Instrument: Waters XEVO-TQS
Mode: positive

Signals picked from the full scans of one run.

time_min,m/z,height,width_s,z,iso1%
5.11,194.907,3.4e6,18,-,-
5.11,265.667,2.6e6,35,-,-
5.15,56.193,1.3e7,16,-,-
5.15,129.331,4.4e6,18,-,-
5.15,171.918,4.0e6,18,-,-
5.15,266.115,3.6e6,41,-,-
5.15,189.464,3.0e6,18,-,-
5.18,145.469,4.7e7,14,-,-
5.18,58.691,4.1e7,16,-,-
5.18,59.715,2.3e7,12,-,-
5.18,59.779,2.2e7,14,-,-
5.18,59.908,1.9e7,16,-,-
5.18,59.651,1.7e7,12,-,-
5.18,59.459,1.4e7,16,-,-
5.18,59.523,1.4e7,14,-,-
5.18,179.538,1.0e7,16,-,-
5.18,60.420,8.9e6,10,-,-
5.18,128.178,8.1e6,61,-,-
5.18,83.284,5.5e6,10,-,-
5.18,143.036,5.1e6,65,-,-
5.18,83.348,4.6e6,10,-,-
5.18,189.208,4.0e6,122,-,-
5.18,74.126,3.7e6,35,-,-
5.18,128.883,3.3e6,84,-,-
5.18,266.051,3.1e6,45,-,-
5.18,178.065,2.9e6,16,-,-
5.18,173.903,2.6e6,14,-,-
5.22,58.563,2.8e7,14,-,-
5.22,59.844,2.3e7,16,-,-
5.22,60.164,2.3e7,16,-,-
5.22,147.519,1.4e7,14,-,-
5.22,83.028,7.4e6,12,-,-
5.22,58.370,7.2e6,8,-,-
5.22,56.385,6.8e6,10,-,-
5.22,269.637,6.1e6,75,-,-
5.22,82.644,4.4e6,12,-,-
5.22,150.272,4.4e6,45,-,-
5.22,227.630,4.3e6,45,-,-
5.22,73.805,4.2e6,10,-,-
5.22,128.626,4.1e6,10,-,-
